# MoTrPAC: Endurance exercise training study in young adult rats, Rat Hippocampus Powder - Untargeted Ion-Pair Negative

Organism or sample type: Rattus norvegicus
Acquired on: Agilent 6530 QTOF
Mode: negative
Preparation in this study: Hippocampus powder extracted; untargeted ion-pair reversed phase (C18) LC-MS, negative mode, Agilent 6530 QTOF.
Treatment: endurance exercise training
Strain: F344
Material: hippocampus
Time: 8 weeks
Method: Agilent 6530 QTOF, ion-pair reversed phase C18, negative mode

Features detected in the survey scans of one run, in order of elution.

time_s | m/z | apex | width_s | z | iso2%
411 | 1175.175 | 2.3e3 | 10 | - | -
411 | 1066.224 | 1.8e3 | 5 | - | -
411 | 1192.142 | 1.7e3 | 6 | 1 | -
411 | 1148.176 | 1.5e3 | 4 | - | -
411 | 679.105 | 1.4e3 | 13 | - | -
411 | 1163.733 | 1.3e3 | 7 | - | -
411 | 1178.767 | 1.2e3 | 6 | - | -
411 | 1114.739 | 1.2e3 | 7 | 2 | -
412 | 986.190 | 3.8e3 | 9 | 1 | 35
412 | 1114.237 | 3.4e3 | 5 | 1 | 37
412 | 1000.143 | 3.3e3 | 9 | - | -
412 | 749.087 | 3.3e3 | 10 | - | -
412 | 1182.769 | 2.0e3 | 6 | 2 | -
412 | 1144.751 | 1.7e3 | 6 | 1 | -
412 | 1181.774 | 1.6e3 | 7 | - | -
412 | 1190.253 | 1.5e3 | 8 | 1 | -
412 | 711.136 | 1.5e3 | 5 | - | -
412 | 410.061 | 1.5e3 | 12 | - | -
412 | 837.167 | 1.4e3 | 9 | - | -
412 | 1092.255 | 1.4e3 | 7 | 2 | -
412 | 1103.247 | 1.3e3 | 5 | 2 | -
412 | 1098.121 | 1.0e3 | 5 | - | -
413 | 1040.202 | 3.9e3 | 8 | 1 | -
413 | 1159.791 | 3.7e3 | 7 | 2 | -
413 | 1084.778 | 3.7e3 | 6 | 2 | -
413 | 143.047 | 3.2e3 | 7 | - | -
413 | 1170.785 | 3.0e3 | 4 | 2 | -
413 | 1133.764 | 2.9e3 | 6 | 2 | -
413 | 254.078 | 2.2e3 | 8 | - | -
413 | 1172.775 | 2.0e3 | 4 | - | -
413 | 1095.768 | 2.0e3 | 4 | 2 | -
413 | 128.036 | 1.9e3 | 9 | - | -
413 | 666.075 | 1.9e3 | 8 | - | -
413 | 691.062 | 1.7e3 | 8 | - | -
413 | 667.080 | 1.6e3 | 9 | - | -
413 | 1056.175 | 1.5e3 | 9 | - | -
414 | 1122.774 | 3.4e3 | 7 | 2 | -
414 | 920.245 | 3.3e3 | 6 | - | -
414 | 288.067 | 2.1e3 | 8 | - | -
414 | 1018.224 | 1.7e3 | 6 | - | -
414 | 738.041 | 1.5e3 | 6 | - | -
414 | 160.008 | 1.4e3 | 6 | - | -
415 | 735.117 | 2.9e3 | 9 | - | -
415 | 1063.189 | 2.6e3 | 10 | 1 | 33
415 | 739.040 | 2.0e3 | 6 | 1 | 107
415 | 1055.228 | 1.5e3 | 7 | - | -
415 | 1129.781 | 1.2e3 | 4 | - | -
415 | 508.101 | 1.2e3 | 12 | - | -
415 | 654.113 | 9.7e2 | 6 | - | -
416 | 658.128 | 3.7e3 | 10 | 1 | -
416 | 1037.197 | 3.6e3 | 8 | 1 | -
416 | 999.147 | 2.8e3 | 10 | - | -
416 | 1151.761 | 2.2e3 | 4 | 2 | -
416 | 129.020 | 2.2e3 | 5 | - | -
416 | 1140.773 | 2.1e3 | 5 | 2 | -
416 | 639.144 | 1.9e3 | 9 | - | -
416 | 805.140 | 1.7e3 | 7 | - | -
416 | 1188.191 | 1.6e3 | 5 | 1 | -
416 | 520.095 | 1.5e3 | 8 | - | -
416 | 1189.755 | 1.3e3 | 9 | 1 | -
416 | 750.088 | 1.3e3 | 9 | - | -
416 | 495.084 | 1.2e3 | 5 | - | -
416 | 1163.240 | 1.1e3 | 4 | - | -
417 | 1092.166 | 2.9e3 | 6 | 1 | -
417 | 1174.179 | 2.9e3 | 8 | - | -
417 | 1070.181 | 2.3e3 | 6 | - | -
417 | 1114.148 | 2.2e3 | 5 | - | -
417 | 325.991 | 2.2e3 | 5 | - | -
417 | 538.025 | 2.1e3 | 8 | - | -
417 | 1096.121 | 2.0e3 | 8 | - | -
417 | 612.064 | 1.8e3 | 7 | - | -
417 | 1132.122 | 1.8e3 | 5 | 1 | -
417 | 803.054 | 1.7e3 | 6 | - | -
417 | 314.066 | 1.4e3 | 6 | - | -
417 | 473.990 | 1.4e3 | 7 | - | -
417 | 366.026 | 1.3e3 | 6 | - | -
417 | 498.056 | 1.3e3 | 13 | - | -
418 | 867.094 | 4.5e3 | 7 | 1 | 21
418 | 755.101 | 4.2e3 | 12 | 1 | -
418 | 1098.179 | 4.1e3 | 6 | 1 | 30
418 | 552.044 | 4.0e3 | 7 | - | -
418 | 730.114 | 3.8e3 | 9 | 1 | -
418 | 785.083 | 3.2e3 | 6 | - | -
418 | 456.018 | 2.5e3 | 9 | - | -
418 | 1059.178 | 2.3e3 | 6 | 1 | -
418 | 941.129 | 2.3e3 | 7 | - | -
418 | 936.197 | 2.2e3 | 5 | 1 | -
418 | 316.098 | 1.8e3 | 8 | - | -
418 | 634.046 | 1.7e3 | 9 | - | -
418 | 875.092 | 1.7e3 | 4 | - | -
418 | 486.048 | 1.6e3 | 14 | - | -
418 | 695.089 | 1.5e3 | 7 | - | -
418 | 919.057 | 1.5e3 | 7 | - | -
418 | 979.084 | 1.5e3 | 5 | - | -
418 | 621.149 | 1.4e3 | 9 | - | -
418 | 667.130 | 1.4e3 | 11 | - | -
418 | 1110.142 | 1.4e3 | 5 | - | -
418 | 963.108 | 1.4e3 | 6 | - | -
418 | 557.302 | 1.4e3 | 7 | - | -
418 | 861.071 | 1.3e3 | 11 | - | -
418 | 746.040 | 1.3e3 | 8 | - | -
418 | 915.044 | 1.2e3 | 5 | - | -
418 | 338.068 | 1.2e3 | 10 | - | -
418 | 475.989 | 1.2e3 | 7 | - | -
418 | 853.078 | 1.2e3 | 4 | - | -
418 | 607.965 | 9.6e2 | 5 | - | -
418 | 324.086 | 9.4e2 | 11 | - | -
419 | 568.009 | 4.2e3 | 6 | 1 | -
419 | 903.093 | 3.7e3 | 6 | 1 | -
419 | 1015.087 | 3.1e3 | 5 | - | -
419 | 672.003 | 3.1e3 | 7 | - | -
419 | 819.995 | 2.9e3 | 6 | - | -
419 | 448.113 | 2.5e3 | 7 | - | -
419 | 680.001 | 2.5e3 | 6 | - | -
419 | 1001.069 | 2.2e3 | 6 | - | -
419 | 589.994 | 2.0e3 | 10 | - | -
419 | 791.099 | 2.0e3 | 7 | - | -
419 | 1037.075 | 1.9e3 | 4 | - | -
419 | 1031.050 | 1.9e3 | 5 | - | -
419 | 753.182 | 1.8e3 | 8 | - | -
419 | 1009.068 | 1.7e3 | 4 | - | -
419 | 629.114 | 1.6e3 | 8 | - | -
419 | 1143.042 | 1.6e3 | 4 | - | -
419 | 560.010 | 1.6e3 | 8 | - | -
419 | 1149.061 | 1.5e3 | 6 | - | -
419 | 799.960 | 1.4e3 | 4 | - | -
419 | 865.161 | 1.3e3 | 4 | - | -
419 | 995.052 | 1.3e3 | 5 | - | -
419 | 889.072 | 1.2e3 | 5 | - | -
419 | 1075.109 | 1.1e3 | 4 | - | -
419 | 1165.022 | 1.0e3 | 6 | - | -
419 | 807.061 | 1.0e3 | 7 | - | -
420 | 1031.989 | 3.4e3 | 8 | 1 | -
420 | 805.980 | 2.3e3 | 5 | - | -
420 | 490.929 | 2.2e3 | 7 | - | -
420 | 708.002 | 2.2e3 | 6 | - | -
420 | 484.912 | 2.1e3 | 5 | - | -
420 | 813.973 | 1.9e3 | 5 | - | -
420 | 178.885 | 1.6e3 | 15 | - | -
420 | 947.957 | 1.6e3 | 5 | - | -
420 | 596.011 | 1.6e3 | 9 | - | -
420 | 506.895 | 1.5e3 | 6 | - | -
420 | 222.978 | 1.4e3 | 5 | - | -
420 | 835.958 | 1.4e3 | 7 | - | -
420 | 933.933 | 1.4e3 | 4 | - | -
420 | 953.969 | 1.4e3 | 6 | - | -
420 | 270.932 | 1.4e3 | 22 | - | -
420 | 288.121 | 1.3e3 | 6 | - | -
420 | 804.049 | 1.2e3 | 4 | - | -
420 | 596.904 | 1.1e3 | 9 | - | -
420 | 917.972 | 1.1e3 | 5 | - | -
421 | 558.078 | 3.3e3 | 9 | 1 | -
421 | 244.961 | 3.2e3 | 5 | - | -
421 | 210.911 | 2.9e3 | 11 | - | -
421 | 378.935 | 2.5e3 | 8 | - | -
421 | 955.972 | 2.4e3 | 23 | - | -
421 | 356.953 | 2.0e3 | 6 | - | -
421 | 1051.950 | 1.9e3 | 13 | - | -
421 | 701.984 | 1.8e3 | 6 | - | -
421 | 618.887 | 1.6e3 | 4 | - | -
421 | 939.959 | 1.2e3 | 5 | - | -
421 | 553.994 | 9.9e2 | 8 | - | -
421 | 790.031 | 9.7e2 | 6 | - | -
422 | 110.986 | 3.3e3 | 11 | - | -
422 | 78.960 | 2.6e3 | 10 | - | -
422 | 341.004 | 1.4e3 | 8 | - | -
422 | 693.986 | 1.3e3 | 6 | - | -
422 | 611.145 | 1.2e3 | 23 | - | -
422 | 640.872 | 1.2e3 | 4 | - | -
422 | 1040.039 | 1.1e3 | 29 | - | -
422 | 476.912 | 1.1e3 | 7 | - | -
422 | 624.912 | 1.1e3 | 5 | - | -
422 | 416.976 | 1.0e3 | 6 | - | -
423 | 957.970 | 1.1e3 | 11 | - | -
423 | 692.059 | 9.8e2 | 9 | - | -
425 | 496.963 | 1.7e3 | 6 | - | -
425 | 460.964 | 9.6e2 | 5 | - | -
426 | 372.960 | 1.1e3 | 7 | - | -
427 | 423.004 | 1.6e3 | 6 | - | -
427 | 1037.934 | 1.3e3 | 13 | - | -
427 | 550.111 | 1.1e3 | 10 | - | -
428 | 146.966 | 2.3e3 | 6 | - | -
428 | 672.259 | 2.0e3 | 6 | - | -
428 | 1048.076 | 1.1e3 | 11 | - | -
428 | 217.004 | 1.0e3 | 6 | - | -
429 | 229.012 | 4.5e3 | 15 | - | -
429 | 347.103 | 3.4e3 | 5 | - | -
429 | 914.103 | 3.3e3 | 8 | 1 | -
429 | 328.937 | 2.5e3 | 14 | - | -
429 | 928.120 | 2.2e3 | 4 | - | -
429 | 1032.192 | 2.0e3 | 4 | - | -
429 | 991.168 | 1.8e3 | 4 | - | -
429 | 243.028 | 1.7e3 | 5 | - | -
429 | 812.044 | 9.7e2 | 9 | - | -
430 | 1010.210 | 4.2e3 | 6 | 1 | 25
430 | 856.100 | 2.1e3 | 10 | - | -
430 | 894.047 | 2.0e3 | 6 | - | -
430 | 459.031 | 1.5e3 | 9 | - | -
430 | 864.125 | 1.4e3 | 8 | - | -
431 | 746.108 | 2.0e3 | 11 | - | -
431 | 832.101 | 1.6e3 | 5 | - | -
431 | 1086.137 | 1.3e3 | 8 | - | -
431 | 652.047 | 9.8e2 | 7 | - | -
432 | 638.023 | 4.5e3 | 9 | - | -
432 | 576.030 | 4.4e3 | 9 | 1 | 48
432 | 468.129 | 3.0e3 | 9 | - | -
432 | 1016.138 | 2.9e3 | 8 | 2 | -
432 | 820.091 | 2.0e3 | 9 | - | -
432 | 300.048 | 1.6e3 | 8 | - | -
432 | 1131.233 | 1.2e3 | 7 | - | -
433 | 698.078 | 4.4e3 | 10 | 1 | 41
433 | 601.079 | 3.3e3 | 6 | 2 | -
433 | 1012.632 | 3.2e3 | 8 | 2 | -
433 | 982.152 | 3.0e3 | 9 | 1 | -
433 | 346.297 | 1.0e3 | 27 | - | -
433 | 1132.113 | 9.3e2 | 8 | - | -
434 | 954.614 | 2.2e3 | 9 | 2 | -
434 | 59.015 | 2.2e3 | 16 | - | -
434 | 1064.625 | 2.0e3 | 8 | 2 | -
434 | 802.023 | 1.7e3 | 7 | - | -
434 | 766.085 | 1.6e3 | 11 | - | -
434 | 655.994 | 1.4e3 | 10 | - | -
434 | 809.154 | 1.3e3 | 8 | - | -
434 | 319.044 | 9.9e2 | 8 | - | -
435 | 720.051 | 4.5e3 | 10 | 1 | 39
435 | 1015.638 | 3.4e3 | 8 | 1 | -
435 | 612.070 | 2.1e3 | 8 | - | -
435 | 804.043 | 1.6e3 | 13 | 1 | -
435 | 730.088 | 1.4e3 | 8 | - | -
435 | 842.072 | 1.3e3 | 12 | - | -
435 | 1026.629 | 1.3e3 | 7 | - | -
435 | 603.048 | 1.3e3 | 11 | - | -
435 | 1076.113 | 1.3e3 | 6 | - | -
435 | 1023.618 | 1.3e3 | 6 | 2 | -
435 | 800.023 | 1.0e3 | 9 | - | -
435 | 1114.110 | 1.0e3 | 7 | - | -
436 | 747.080 | 4.2e3 | 12 | 1 | -
436 | 726.042 | 2.5e3 | 10 | 1 | -
436 | 952.137 | 2.4e3 | 5 | - | -
436 | 196.029 | 1.8e3 | 5 | - | -
436 | 826.107 | 1.7e3 | 9 | - | -
436 | 119.947 | 1.7e3 | 5 | - | -
436 | 686.088 | 1.6e3 | 10 | - | -
436 | 880.030 | 1.5e3 | 12 | - | -
436 | 778.040 | 1.1e3 | 9 | - | -
436 | 674.335 | 1.1e3 | 5 | - | -
436 | 924.068 | 9.8e2 | 11 | - | -
436 | 798.028 | 9.6e2 | 16 | - | -
437 | 966.097 | 1.4e3 | 10 | 1 | -
437 | 1042.084 | 1.0e3 | 8 | - | -
438 | 1127.093 | 2.4e3 | 5 | - | -
438 | 1105.108 | 2.1e3 | 7 | 1 | -
438 | 508.108 | 2.1e3 | 7 | - | -
438 | 984.001 | 1.4e3 | 10 | - | -
438 | 494.061 | 1.0e3 | 8 | - | -
439 | 1029.112 | 2.4e3 | 7 | 1 | -
439 | 1023.101 | 2.0e3 | 6 | - | -
439 | 420.018 | 1.2e3 | 7 | - | -
439 | 498.983 | 9.8e2 | 17 | - | -
439 | 381.010 | 9.7e2 | 32 | - | -
440 | 61.989 | 3.2e3 | 23 | - | -
440 | 259.023 | 3.1e3 | 11 | - | -
440 | 629.128 | 1.6e3 | 9 | - | -
440 | 358.947 | 1.2e3 | 9 | - | -
440 | 1064.066 | 1.1e3 | 9 | 1 | -
440 | 344.027 | 1.0e3 | 8 | - | -
441 | 667.080 | 3.8e3 | 6 | - | -
441 | 502.014 | 2.7e3 | 7 | - | -
441 | 927.108 | 2.3e3 | 5 | - | -
441 | 968.145 | 2.1e3 | 4 | - | -
441 | 404.047 | 2.1e3 | 9 | - | -
441 | 508.031 | 2.0e3 | 10 | - | -
441 | 905.127 | 1.8e3 | 5 | - | -
441 | 566.105 | 1.6e3 | 8 | - | -
441 | 990.128 | 1.5e3 | 6 | - | -
441 | 1012.109 | 1.2e3 | 7 | - | -
441 | 765.052 | 1.2e3 | 10 | - | -
441 | 612.087 | 1.1e3 | 6 | - | -
441 | 590.033 | 9.7e2 | 8 | - | -
441 | 421.971 | 9.6e2 | 9 | - | -
442 | 519.053 | 3.1e3 | 7 | - | -
442 | 949.089 | 2.0e3 | 6 | - | -
442 | 724.017 | 1.5e3 | 7 | - | -
442 | 282.958 | 1.2e3 | 11 | - | -
442 | 429.008 | 1.1e3 | 10 | - | -
442 | 523.997 | 1.0e3 | 9 | - | -
442 | 588.087 | 1.0e3 | 10 | - | -
443 | 426.029 | 1.8e3 | 10 | - | -
443 | 527.008 | 1.7e3 | 9 | - | -
443 | 864.083 | 1.5e3 | 8 | - | -
443 | 626.036 | 1.3e3 | 9 | - | -
443 | 602.999 | 1.2e3 | 12 | - | -
443 | 217.004 | 1.1e3 | 14 | - | -
443 | 702.027 | 1.1e3 | 6 | - | -
443 | 689.054 | 1.1e3 | 7 | - | -
443 | 480.034 | 1.1e3 | 8 | - | -
443 | 943.073 | 1.0e3 | 4 | - | -
443 | 886.067 | 1.0e3 | 10 | - | -
444 | 173.010 | 2.2e3 | 8 | - | -
445 | 422.998 | 1.9e3 | 31 | - | -
445 | 463.012 | 1.7e3 | 14 | - | -
445 | 580.986 | 9.7e2 | 18 | - | -
446 | 587.003 | 1.7e3 | 9 | - | -
446 | 299.007 | 1.0e3 | 22 | - | -
447 | 116.929 | 3.8e3 | 8 | - | -
447 | 700.116 | 1.6e3 | 4 | - | -
447 | 552.062 | 1.2e3 | 16 | - | -
447 | 654.987 | 1.2e3 | 16 | - | -
448 | 511.019 | 1.4e3 | 13 | - | -
449 | 474.968 | 9.5e2 | 17 | - | -
451 | 1024.003 | 1.7e3 | 7 | - | -
451 | 601.107 | 1.6e3 | 5 | - | -
451 | 187.982 | 1.3e3 | 8 | - | -
451 | 733.010 | 1.3e3 | 9 | - | -
452 | 481.009 | 4.0e3 | 6 | - | -
452 | 459.031 | 3.4e3 | 8 | - | -
452 | 602.109 | 1.6e3 | 6 | - | -
452 | 103.004 | 1.4e3 | 7 | - | -
452 | 502.994 | 1.2e3 | 9 | - | -
452 | 711.030 | 1.1e3 | 5 | - | -
453 | 229.012 | 3.7e3 | 12 | - | -
453 | 580.129 | 2.1e3 | 6 | - | -
453 | 484.084 | 1.7e3 | 6 | - | -
454 | 350.109 | 1.8e3 | 7 | - | -
454 | 281.082 | 1.7e3 | 10 | - | -
454 | 578.997 | 1.3e3 | 13 | - | -
454 | 572.092 | 1.2e3 | 5 | - | -
454 | 763.026 | 1.1e3 | 9 | - | -
455 | 572.990 | 1.6e3 | 6 | - | -
455 | 497.003 | 1.5e3 | 15 | - | -
456 | 511.024 | 1.6e3 | 5 | - | -
456 | 490.985 | 1.1e3 | 8 | - | -
457 | 221.030 | 1.8e3 | 8 | - | -
457 | 132.924 | 1.5e3 | 32 | - | -
457 | 473.032 | 1.4e3 | 4 | - | -
457 | 1052.945 | 9.5e2 | 6 | - | -
458 | 982.019 | 1.8e3 | 64 | - | -
458 | 374.992 | 1.2e3 | 4 | - | -
458 | 296.184 | 9.8e2 | 10 | - | -
458 | 503.041 | 9.7e2 | 11 | - | -
458 | 481.058 | 9.3e2 | 6 | - | -
459 | 505.001 | 2.6e3 | 13 | - | -
459 | 498.982 | 1.1e3 | 8 | - | -
460 | 130.945 | 3.8e3 | 24 | - | -
460 | 511.016 | 1.3e3 | 10 | - | -
460 | 498.990 | 1.2e3 | 9 | - | -
461 | 564.085 | 2.8e3 | 6 | 1 | -
461 | 622.118 | 2.2e3 | 7 | - | -
461 | 644.101 | 1.6e3 | 4 | - | -
461 | 652.078 | 1.5e3 | 8 | - | -
461 | 934.086 | 1.5e3 | 5 | - | -
461 | 214.182 | 1.4e3 | 22 | - | -
461 | 426.026 | 1.3e3 | 8 | - | -
461 | 569.112 | 1.1e3 | 5 | - | -
461 | 188.018 | 9.5e2 | 7 | - | -
462 | 478.024 | 4.0e3 | 7 | - | -
462 | 823.147 | 3.7e3 | 5 | 1 | -
462 | 1061.194 | 3.7e3 | 5 | 1 | 35
462 | 685.154 | 3.2e3 | 5 | - | -
462 | 817.132 | 2.9e3 | 6 | 1 | -
462 | 630.098 | 2.6e3 | 7 | - | -
462 | 795.149 | 2.6e3 | 5 | - | -
462 | 1083.177 | 2.2e3 | 6 | 1 | 62
462 | 1077.156 | 2.1e3 | 4 | - | -
462 | 580.053 | 2.1e3 | 6 | - | -
462 | 558.070 | 2.1e3 | 7 | - | -
462 | 479.034 | 1.9e3 | 6 | - | -
462 | 485.059 | 1.8e3 | 6 | - | -
462 | 720.087 | 1.6e3 | 5 | - | -
462 | 676.077 | 1.6e3 | 7 | - | -
462 | 500.005 | 1.5e3 | 8 | - | -
462 | 899.141 | 1.5e3 | 4 | - | -
462 | 454.174 | 1.4e3 | 14 | - | -
462 | 758.082 | 1.3e3 | 7 | - | -
462 | 912.101 | 1.3e3 | 6 | - | -
462 | 372.171 | 1.2e3 | 7 | - | -
462 | 813.121 | 1.2e3 | 4 | - | -
462 | 958.086 | 1.2e3 | 8 | - | -
462 | 937.093 | 1.1e3 | 5 | - | -
462 | 944.115 | 1.1e3 | 9 | - | -
462 | 455.998 | 1.0e3 | 5 | - | -
463 | 986.129 | 3.4e3 | 6 | 1 | -
463 | 463.075 | 3.1e3 | 7 | - | -
463 | 942.124 | 3.0e3 | 8 | - | -
463 | 726.102 | 2.8e3 | 6 | 1 | 44
463 | 1039.212 | 2.6e3 | 6 | 1 | 43
463 | 748.083 | 2.3e3 | 7 | 1 | -
463 | 1099.143 | 2.2e3 | 6 | 1 | -
463 | 1008.112 | 2.0e3 | 5 | 1 | -
463 | 742.068 | 1.8e3 | 4 | - | -
463 | 550.111 | 1.3e3 | 17 | - | -
463 | 1024.079 | 1.3e3 | 6 | - | -
463 | 1165.131 | 1.2e3 | 4 | - | -
463 | 698.054 | 1.2e3 | 7 | - | -
463 | 662.052 | 1.1e3 | 6 | - | -
463 | 1084.063 | 1.1e3 | 7 | - | -
463 | 759.201 | 1.1e3 | 4 | - | -
463 | 890.124 | 1.1e3 | 5 | - | -
463 | 922.129 | 1.1e3 | 12 | - | -
463 | 578.195 | 1.0e3 | 9 | - | -
